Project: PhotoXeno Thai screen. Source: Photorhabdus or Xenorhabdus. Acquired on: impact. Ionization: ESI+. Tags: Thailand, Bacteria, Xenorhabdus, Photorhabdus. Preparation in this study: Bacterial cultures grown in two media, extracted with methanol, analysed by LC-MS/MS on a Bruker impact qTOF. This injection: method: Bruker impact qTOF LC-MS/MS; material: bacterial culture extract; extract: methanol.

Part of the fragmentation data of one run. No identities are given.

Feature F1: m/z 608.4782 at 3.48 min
96.0429|97; 98.0587|48; 100.0744|52; 110.0587|118; 111.0432|80; 126.0541|283; 128.0700|345; 129.0719|30; 138.0546|999; 139.0568|106; 144.0643|36; 146.0800|114; 168.0648|241; 170.0811|827; 171.0840|88; 182.0456|33; 186.0762|45; 188.0915|915; 189.0961|54; 200.0552|99; 204.0856|152; 218.0660|208; 236.0776|55; 387.1393|36; 405.1490|59; 421.1452|116

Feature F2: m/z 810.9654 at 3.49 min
126.0541|63; 128.0702|94; 138.0543|250; 168.0654|182; 170.0811|393; 171.0850|31; 186.0751|36; 188.0918|999; 189.0954|89; 204.0864|144; 218.0661|134; 236.0757|38; 405.1512|114; 421.1456|207; 422.1494|44; 423.1605|93; 608.2296|350; 609.2324|111; 810.9719|39

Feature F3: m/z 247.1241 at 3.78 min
102.0540|999; 103.0576|71; 120.0653|107; 120.0798|37; 154.0748|30; 185.1076|100; 187.1078|43; 227.0838|53

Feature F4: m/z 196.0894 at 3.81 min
98.0468|224; 98.0592|693; 99.0621|157; 100.0758|227; 103.0533|221; 105.0544|136; 105.0698|151; 107.0099|203; 107.0469|142; 107.0725|182; 108.0443|170; 108.0794|388; 109.0741|130; 112.0254|254; 117.0683|164; 118.0646|279; 119.0581|182; 120.0685|139; 123.0034|182; 123.0930|182; 124.0749|142; 124.1113|548; 124.9662|154; 134.0947|157; 135.0436|318; 137.0693|148; 138.0757|130; 141.1408|164; 149.1043|164; 150.0889|439; 153.0652|142; 154.0736|878; 164.1074|999; 165.1115|191; 169.1337|297; 176.1065|254

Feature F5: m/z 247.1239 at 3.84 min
102.0540|999; 103.0551|55; 120.0647|79; 120.0800|60; 128.1063|615; 132.1007|326; 138.0931|37; 154.0744|44; 174.1128|45; 185.1074|356; 186.1109|67; 227.0844|38; 227.1178|31; 245.1277|43

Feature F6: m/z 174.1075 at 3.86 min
97.0633|40; 103.0565|39; 105.0457|68; 117.0553|45; 117.0702|39; 128.0598|31; 128.1061|919; 129.1096|71; 130.0645|228; 132.1014|999; 133.1049|57; 155.0934|34

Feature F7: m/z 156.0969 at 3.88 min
95.0471|127; 97.9709|32; 100.9884|35; 102.0452|83; 103.0532|999; 104.0562|51; 105.0323|86; 105.0442|164; 110.0694|45; 113.9629|78; 115.0531|91; 116.9749|39; 117.0639|39; 118.0652|32; 123.0881|32; 130.0636|32; 131.0489|174; 140.0186|34; 141.0682|39; 143.0713|118; 151.0813|32

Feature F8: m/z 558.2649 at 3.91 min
166.0538|50; 168.0691|98; 184.0640|32; 212.0588|749; 213.0621|73; 230.0702|420; 231.0746|49; 248.0805|159; 272.0807|84; 297.1483|112; 315.1579|56; 385.1648|999; 386.1677|193; 403.1757|444; 404.1778|80

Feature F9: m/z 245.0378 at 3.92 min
97.0379|47; 98.0586|33; 102.0538|999; 103.0568|96; 120.0649|106; 120.0789|69; 123.0258|37; 130.0060|36; 134.0956|49; 138.0905|42; 154.0742|58; 167.0539|52; 168.0818|49; 180.1009|53; 185.1071|662; 186.1093|87; 187.1086|62; 199.1222|37; 227.0858|117; 227.1192|81; 241.1907|36

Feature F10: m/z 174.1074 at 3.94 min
103.0543|32; 128.0607|32; 128.1063|999; 129.1096|74; 130.0650|131; 130.0831|31; 132.1013|831; 133.1049|55

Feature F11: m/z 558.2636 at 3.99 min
166.0545|48; 168.0694|101; 212.0591|662; 213.0644|50; 230.0697|403; 231.0729|48; 248.0810|110; 272.0801|68; 290.0910|37; 297.1481|103; 315.1580|51; 385.1643|999; 386.1678|185; 403.1744|543; 404.1779|84

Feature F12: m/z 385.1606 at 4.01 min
97.9895|166; 110.0716|74; 114.0906|81; 120.0804|344; 128.0699|60; 128.1057|290; 129.1048|58; 130.0629|57; 132.1022|89; 134.0255|79; 144.0798|56; 150.9501|64; 156.1015|66; 158.0804|145; 165.1018|90; 166.0544|139; 166.0859|159; 168.0693|104; 169.0584|86; 177.0884|75; 183.0786|60; 183.1479|87; 184.0654|141; 189.1020|71; 191.9774|117; 209.0944|68; 210.1209|70; 211.0720|71; 211.1438|999; 212.0623|239; 212.1460|203; 214.0668|92; 215.1151|91; 230.0698|253; 248.0830|75; 262.0540|68

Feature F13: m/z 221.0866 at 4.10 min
97.9892|436; 103.0055|211; 103.0535|258; 104.9858|145; 105.0690|247; 106.0646|138; 115.0526|207; 116.0001|153; 118.9237|145; 119.0605|178; 120.0808|298; 122.0266|142; 129.0684|138; 130.0670|312; 133.0755|156; 134.9551|661; 135.0247|312; 135.0443|164; 135.0661|156; 135.0932|149; 136.0752|182; 144.0776|287; 146.0589|218; 147.0909|207; 149.1084|171; 161.1088|149; 165.1019|149; 173.0823|214; 175.0867|756; 177.0782|142; 186.8849|149; 189.0698|436; 191.0855|999; 192.0918|461; 193.0994|461; 212.0590|185

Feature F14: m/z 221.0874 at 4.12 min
95.0600|99; 97.9923|185; 102.9282|172; 105.0437|211; 105.0706|269; 110.0608|102; 112.0205|91; 113.0576|151; 116.0439|107; 119.0738|123; 120.0808|428; 124.0387|141; 128.0631|117; 130.0653|224; 132.0427|164; 132.0660|151; 134.9579|230; 135.0250|350; 136.0471|102; 137.1059|110; 147.0922|115; 149.1042|175; 160.0771|211; 165.0672|102; 165.1024|271; 166.0672|154; 175.0867|665; 176.0911|162; 177.1004|164; 189.0654|123; 191.0852|999; 191.1175|94; 192.0929|297; 193.0964|347; 202.0851|110; 207.1018|303

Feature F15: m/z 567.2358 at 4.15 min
110.0705|35; 112.0859|161; 127.0970|999; 128.1000|60; 145.1082|94; 189.0988|64; 433.2208|110; 477.2093|54; 567.2395|203

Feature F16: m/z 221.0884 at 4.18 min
97.0069|160; 103.0530|351; 104.0486|160; 105.0684|511; 107.0482|150; 110.0614|184; 115.0553|188; 117.0549|211; 117.0710|170; 118.0377|170; 120.0805|447; 122.9940|177; 124.0354|150; 129.0670|147; 131.0697|174; 134.0443|211; 134.9577|205; 135.0264|586; 140.1065|143; 143.0717|181; 144.0806|228; 146.0589|157; 147.0916|201; 159.0126|191; 160.0763|317; 161.1068|205; 165.1022|276; 175.0866|617; 176.0940|150; 178.9446|174; 189.0690|307; 191.0857|999; 192.0915|303; 193.0966|361; 219.1121|150; 221.0911|338

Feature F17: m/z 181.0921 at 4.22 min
95.0599|33; 101.0009|63; 103.0542|56; 105.0428|85; 107.0596|160; 108.0658|37; 109.0734|45; 118.0622|49; 119.0599|60; 120.0672|290; 121.0750|459; 122.0827|266; 123.0869|37; 135.0909|999; 136.0980|618; 137.1056|124; 138.1026|38; 163.0860|162; 164.0851|45

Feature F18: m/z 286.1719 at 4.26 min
95.0843|281; 96.0439|128; 96.0786|197; 97.9667|166; 98.0582|119; 108.0794|130; 109.0756|154; 110.0593|123; 110.0711|153; 110.0947|999; 114.0915|239; 120.0801|220; 125.1062|462; 126.0911|164; 129.1020|292; 138.0916|267; 139.0860|190; 141.0219|535; 141.9561|145; 151.1218|134; 152.0537|133; 153.1031|609; 154.0864|295; 155.1172|143; 159.0137|139; 159.0323|229; 164.0710|475; 174.0885|138; 182.0799|226; 183.0731|118; 192.0891|163; 193.0984|189; 199.1073|132; 203.0802|193; 211.1441|359; 221.0916|290

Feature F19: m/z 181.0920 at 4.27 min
97.9674|47; 105.9648|34; 106.0612|32; 107.0594|166; 108.0674|47; 109.0112|40; 115.0522|40; 119.0594|93; 120.0236|31; 120.0673|293; 121.0756|405; 122.0830|355; 123.0870|33; 135.0911|999; 136.0979|558; 137.1021|74; 141.0201|40; 142.0656|31; 148.0614|32; 159.0130|47; 163.0865|155; 164.0926|32; 166.0730|51

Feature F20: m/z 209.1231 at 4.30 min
96.0422|104; 98.0593|248; 99.0398|31; 103.0517|97; 103.0739|32; 106.0629|35; 106.9919|32; 110.0596|415; 111.0902|68; 112.0749|57; 114.0901|101; 118.0637|76; 120.0437|75; 120.0798|54; 122.0585|84; 122.0830|47; 127.0873|37; 129.0473|40; 137.0466|52; 138.1274|94; 139.0861|999; 139.1291|35; 140.0482|31; 140.0890|112; 143.0564|33; 154.0737|150; 155.0595|35; 155.1534|38; 164.0708|194; 165.0688|39; 167.0597|74; 183.1496|42

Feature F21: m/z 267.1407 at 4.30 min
95.0602|76; 101.0165|104; 103.0530|551; 103.0753|190; 104.0571|82; 107.0491|184; 114.0904|999; 115.0522|96; 115.0931|120; 120.0791|101; 121.0645|930; 122.0655|145; 129.0500|102; 131.0472|87; 141.0215|153; 142.0880|145; 145.0424|83; 147.0577|87; 149.0708|92; 164.0938|84; 175.0867|180; 176.0521|115; 177.0216|104; 185.0756|148; 191.0856|103; 191.1157|82; 192.0663|81; 193.0969|102; 193.1354|82; 200.0609|93; 218.0705|172; 221.0935|414; 229.1028|247; 247.1151|130; 248.1136|102; 265.1268|102

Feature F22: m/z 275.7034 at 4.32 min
95.0591|77; 100.1113|75; 109.0389|32; 112.0381|65; 112.0859|151; 114.0903|999; 115.0935|56; 134.9553|55; 142.0853|594; 143.0892|55; 185.1656|57; 192.0941|34; 197.1283|74; 210.0760|35; 213.1604|234; 220.0888|85; 225.1707|120; 235.0078|36

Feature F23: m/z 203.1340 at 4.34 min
98.9828|122; 99.0109|144; 100.0756|147; 102.0533|512; 102.0901|999; 103.0532|256; 103.0737|310; 108.0792|141; 112.0204|154; 115.0527|131; 118.0656|147; 120.0820|102; 128.0594|189; 129.0694|122; 131.0486|138; 132.0579|102; 136.0615|144; 138.0018|221; 139.0859|122; 140.0159|186; 143.0837|166; 143.1192|135; 150.0563|135; 155.0591|349; 156.0096|118; 157.0410|157; 157.0980|147; 159.0115|215; 160.0755|128; 160.0902|109; 163.0585|122; 175.0853|106; 177.0263|183; 186.0051|205; 189.0776|125; 191.0842|224

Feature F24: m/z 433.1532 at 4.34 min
95.0585|53; 111.0551|30; 114.0530|44; 122.0258|47; 125.0701|116; 133.0854|180; 137.0698|43; 139.0858|74; 149.0226|48; 149.0703|42; 166.0984|42; 177.1134|57; 183.1476|61; 188.0926|30; 197.1288|39; 199.0544|62; 201.1213|30; 220.1443|120; 235.0076|32; 247.1139|50; 266.1476|60; 270.1338|38; 280.1650|181; 281.1728|37; 312.1375|999; 313.1412|125; 314.1377|65; 320.0730|86; 332.1638|35; 433.1571|311

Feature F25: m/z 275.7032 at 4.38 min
95.0598|77; 100.1107|120; 112.0859|222; 114.0904|999; 115.0935|79; 142.0859|675; 143.0894|58; 185.1647|102; 213.1597|278; 214.1625|39; 220.0883|48; 225.1711|141

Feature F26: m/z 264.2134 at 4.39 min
97.9679|31; 114.0905|999; 115.0939|72; 118.0641|31; 120.0815|36; 121.0754|65; 132.1018|43; 142.0856|539; 143.0886|46; 149.0710|150; 150.1294|174; 177.0666|148; 185.1644|175; 186.1702|31; 192.0932|34; 195.0763|88; 196.1319|74; 202.1904|104; 203.1945|33; 213.1595|287; 217.0757|31; 220.0871|47; 222.0576|53; 245.1265|39; 262.0971|305

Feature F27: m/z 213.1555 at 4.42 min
96.0786|84; 98.0588|658; 99.0629|70; 100.0101|65; 109.0746|999; 110.0581|107; 110.0768|183; 112.0271|83; 113.9642|68; 114.0899|375; 115.0524|147; 119.0581|81; 120.9899|95; 122.0857|86; 123.0893|99; 125.0692|111; 127.0863|84; 129.0465|60; 135.0909|81; 137.0699|362; 138.1278|395; 139.1316|94; 151.1218|80; 153.0638|75; 154.0723|346; 155.1514|76; 164.0729|76; 165.1006|65; 167.0586|122; 167.1538|68; 173.0395|84; 183.1502|263; 191.0499|107; 195.0913|351; 196.0936|76; 211.1450|528

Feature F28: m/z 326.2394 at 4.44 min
95.0584|294; 103.0532|291; 105.0341|218; 109.0749|265; 111.0528|235; 117.0687|314; 118.0648|304; 118.9842|241; 120.0797|331; 128.0686|258; 130.0844|208; 131.0480|245; 132.0803|506; 134.9784|387; 137.0703|509; 138.0545|235; 139.0860|311; 146.0597|357; 149.0697|328; 152.9458|605; 165.0658|228; 165.1019|301; 166.0974|205; 168.9174|476; 169.0710|202; 170.0948|238; 181.0974|212; 188.0709|999; 196.0756|453; 223.0928|202; 233.0941|192; 252.1247|245; 255.1718|192; 267.1484|324; 283.1436|248; 311.1387|284

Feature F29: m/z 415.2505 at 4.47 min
120.0799|999; 121.0836|70; 133.0854|92; 149.0230|55; 162.0911|313; 166.0858|517; 167.0896|45; 190.0869|42; 208.0961|133; 211.1434|41

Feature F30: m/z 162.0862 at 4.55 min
102.0458|37; 103.0531|927; 104.0568|101; 105.0438|107; 118.0651|32; 119.0711|35; 120.0800|999; 121.0824|71
